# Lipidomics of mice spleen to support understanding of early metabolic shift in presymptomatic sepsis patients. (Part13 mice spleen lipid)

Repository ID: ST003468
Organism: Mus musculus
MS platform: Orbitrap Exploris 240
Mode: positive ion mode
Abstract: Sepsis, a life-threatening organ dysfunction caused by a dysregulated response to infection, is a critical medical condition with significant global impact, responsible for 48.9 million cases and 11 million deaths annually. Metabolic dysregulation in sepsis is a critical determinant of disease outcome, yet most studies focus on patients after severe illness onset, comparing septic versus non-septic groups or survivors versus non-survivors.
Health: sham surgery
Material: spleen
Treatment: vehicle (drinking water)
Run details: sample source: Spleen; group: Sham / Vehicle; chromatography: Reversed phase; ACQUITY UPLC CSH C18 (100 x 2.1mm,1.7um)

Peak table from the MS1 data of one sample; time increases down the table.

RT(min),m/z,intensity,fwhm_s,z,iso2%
14.46,804.489,3.1e5,19,1,-
14.46,720.874,3.1e5,5,-,-
14.46,342.103,3.0e5,3,-,-
14.46,569.434,3.0e5,14,-,-
14.46,628.195,2.9e5,5,-,-
14.46,1085.308,2.9e5,3,-,-
14.46,759.228,2.9e5,5,-,-
14.46,1469.454,2.9e5,3,1,-
14.46,452.395,2.9e5,9,-,-
14.46,778.916,2.8e5,4,-,-
14.46,760.224,2.7e5,10,-,-
14.46,614.484,2.6e5,19,-,-
14.46,225.043,2.6e5,3,-,-
14.46,748.545,2.6e5,6,-,-
14.46,342.353,2.6e5,4,-,-
14.46,496.421,2.5e5,100,-,-
14.46,1084.306,2.5e5,5,-,-
14.46,342.603,2.5e5,4,-,-
14.46,698.255,2.5e5,22,-,-
14.46,1422.392,2.4e5,3,-,-
14.46,354.285,2.4e5,10,-,-
14.46,426.342,2.2e5,10,-,-
14.46,342.852,2.2e5,3,-,-
14.46,665.498,2.2e5,11,-,-
14.46,1098.360,2.2e5,3,-,-
14.47,666.687,3.5e5,9,-,-
14.47,950.285,3.3e5,4,1,-
14.47,1224.346,3.0e5,6,-,-
14.47,285.010,2.9e5,4,-,-
14.47,701.526,2.2e5,6,-,-
14.47,702.214,2.2e5,4,-,-
14.48,829.717,3.8e5,6,-,-
14.49,831.704,2.3e5,10,-,-
14.52,1040.245,5.0e5,3,1,102
14.53,1234.364,3.5e5,3,1,-
14.53,1296.284,2.9e5,13,1,-
14.53,804.684,2.4e5,8,1,-
14.55,592.676,6.4e5,4,1,-
14.56,962.322,4.2e5,3,1,87
14.57,650.645,1.9e6,4,1,11
14.57,672.627,1.0e6,4,1,-
14.57,723.734,3.7e5,3,1,-
14.58,1295.286,2.8e5,16,-,-
14.58,844.277,2.5e5,4,1,90
14.58,743.543,2.2e5,5,-,-
14.58,856.715,2.1e5,9,-,-
14.59,890.319,1.9e6,4,-,-
14.59,891.320,1.8e6,4,-,-
14.59,892.319,1.6e6,3,1,21
14.59,1230.406,1.6e6,4,1,84
14.59,1216.401,1.5e6,3,1,-
14.59,1229.401,8.7e5,4,-,-
14.59,1356.320,6.7e5,9,1,-
14.59,1215.385,4.4e5,3,-,-
14.59,359.029,3.5e5,5,-,-
14.59,1112.288,3.5e5,3,1,-
14.59,1430.378,3.4e5,3,-,-
14.59,299.062,3.4e5,5,-,-
14.59,355.070,3.0e5,3,-,-
14.59,726.638,2.9e5,3,-,-
14.59,624.629,2.8e5,4,-,-
14.59,667.690,2.8e5,4,-,-
14.59,1432.381,2.6e5,3,-,-
14.59,731.595,2.4e5,3,-,-
14.60,203.086,4.6e5,3,-,-
14.61,1130.331,3.8e5,4,1,103
14.61,833.279,3.2e5,3,1,-
14.61,700.626,3.2e5,3,-,-
14.62,1204.314,1.5e6,3,1,-
14.62,1262.365,1.5e6,4,1,85
14.62,1260.376,4.8e5,3,1,-
14.62,662.646,2.9e5,4,1,-
14.62,705.580,2.8e5,3,-,-
14.62,832.279,2.5e5,3,-,-
14.63,681.580,2.5e5,3,-,-
14.63,1248.338,2.2e5,5,1,79
14.64,1085.345,2.5e5,3,1,-
14.67,636.629,2.0e6,3,1,-
14.67,658.611,1.6e6,4,1,11
14.67,1056.277,8.3e5,4,1,100
14.67,618.619,7.2e5,3,1,-
14.67,709.718,6.5e5,4,1,-
14.67,752.562,2.3e5,17,2,-
14.67,1381.419,2.1e5,6,-,-
14.68,1470.430,2.5e6,4,1,-
14.68,1484.437,2.2e6,4,1,-
14.68,1444.640,9.9e5,3,-,-
14.68,1464.330,9.9e5,4,1,104
14.68,1443.219,9.3e5,3,1,-
14.68,1416.277,8.6e5,31,1,-
14.68,1442.167,7.6e5,4,1,-
14.68,1446.209,7.5e5,3,-,-
14.68,1483.427,6.5e5,5,-,-
14.68,1463.327,6.4e5,4,-,-
14.68,1446.638,5.5e5,3,-,-
14.68,1408.368,4.7e5,3,1,60
14.68,1444.096,4.2e5,3,-,-
14.68,1469.427,4.0e5,4,-,-
14.68,1428.377,3.6e5,4,1,101
14.68,297.082,2.4e5,26,-,-
14.68,220.935,2.3e5,75,-,-
14.69,846.695,7.8e5,5,1,27
14.69,1414.373,4.1e5,18,-,-
14.69,1412.371,3.8e5,9,-,-
14.72,872.710,5.4e5,8,1,-
14.72,896.712,4.3e5,4,1,-
14.74,966.263,7.4e5,3,1,73
14.74,1413.374,4.2e5,16,-,-
14.74,1201.411,3.6e5,4,1,89
14.74,996.310,3.2e5,4,1,78
14.74,1200.411,2.8e5,3,-,-
14.75,1415.375,3.5e5,9,-,-
14.76,715.546,6.1e5,4,1,-
14.76,846.292,3.6e5,5,-,-
14.78,607.566,1.9e6,4,1,9
14.78,684.651,1.5e6,4,1,14
14.78,670.635,9.8e5,4,1,-
14.78,341.305,9.7e5,4,1,-
14.78,698.666,5.3e5,3,1,-
14.78,625.577,4.8e5,4,1,-
14.78,1472.336,4.7e5,8,1,-
14.78,1288.103,4.6e5,3,1,44
14.78,1310.383,3.4e5,3,-,-
14.78,847.293,3.4e5,3,1,-
14.78,705.518,3.3e5,4,-,-
14.78,709.528,3.1e5,3,1,-
14.78,732.540,2.3e5,5,1,-
14.83,1208.292,2.3e6,5,-,-
14.83,1210.291,1.1e6,5,1,-
14.83,688.640,6.6e5,3,1,13
14.83,952.776,2.9e5,4,1,-
14.84,1369.184,1.2e6,4,1,81
14.84,1304.424,1.2e6,4,1,106
14.84,1290.419,1.2e6,3,1,104
14.84,1368.184,7.6e5,4,-,-
14.84,1303.421,5.9e5,4,-,-
14.84,1424.246,5.1e5,4,1,-
14.84,634.650,4.4e5,3,1,-
14.84,1250.236,4.3e5,3,1,70
14.84,1285.322,4.2e5,3,1,-
14.84,1263.587,3.9e5,3,1,-
14.84,1263.549,3.7e5,3,-,-
14.84,1263.199,3.6e5,3,1,-
14.84,802.389,3.1e5,3,-,-
14.84,1272.259,2.9e5,9,-,-
14.84,1249.238,2.5e5,6,-,-
14.84,908.792,2.5e5,6,1,-
14.84,359.029,2.3e5,5,-,-
14.84,898.725,2.3e5,5,1,-
14.84,1289.405,2.2e5,3,-,-
14.84,1296.284,2.2e5,6,1,-
14.85,1459.233,2.2e6,11,1,99
14.85,1458.232,1.5e6,11,-,-
14.85,1159.183,3.6e5,3,1,85
14.85,1328.320,3.5e5,5,1,-
14.85,1283.327,3.2e5,5,1,-
14.85,1309.305,3.0e5,3,-,-
14.85,707.740,2.8e5,3,1,-
14.85,748.546,2.1e5,6,-,-
14.86,798.640,2.8e5,11,-,-
14.86,676.660,2.6e5,4,-,-
14.87,1205.350,2.4e5,3,-,-
14.87,689.570,2.3e5,9,1,-
14.88,980.278,2.5e6,4,1,91
14.88,1278.332,7.1e5,4,1,-
14.88,1036.342,2.8e5,4,1,91
14.88,1334.396,2.5e5,3,1,-
14.90,684.614,4.3e5,13,1,-
14.90,1413.374,3.4e5,15,-,-
14.90,1416.375,2.2e5,17,-,-
14.91,723.734,1.5e6,4,1,16
14.91,632.634,1.5e6,4,1,-
14.91,688.601,4.4e5,4,1,-
14.91,709.720,3.1e5,4,1,-
14.92,964.338,1.2e6,3,1,80
14.92,1159.360,2.1e5,3,1,-
14.93,828.650,3.6e5,4,1,-
14.94,732.617,1.2e6,6,1,15
14.94,738.550,1.1e6,24,1,18
14.94,800.716,6.6e5,6,1,16
14.94,788.678,6.1e5,7,1,14
14.94,753.545,4.0e5,5,1,33
14.94,926.759,2.3e5,5,1,-
14.95,1364.279,8.8e5,5,1,-
14.95,786.701,5.3e5,20,1,-
14.95,757.649,3.4e5,6,-,-
14.95,746.658,3.0e5,7,-,-
14.97,833.584,2.0e6,4,1,-
14.97,1146.327,5.5e5,5,1,-
14.97,816.603,4.9e5,3,-,-
14.97,1454.330,3.8e5,15,1,-
14.97,794.620,3.8e5,4,-,-
14.97,793.614,2.7e5,3,-,-
14.97,1340.300,2.3e5,8,-,-
14.98,1218.366,2.6e6,3,1,-
14.98,1275.431,3.4e5,3,1,57
15.00,1398.266,8.8e5,16,1,-
15.00,1443.402,7.3e5,4,-,-
15.00,1442.402,5.1e5,4,-,-
15.00,1446.401,4.7e5,4,1,-
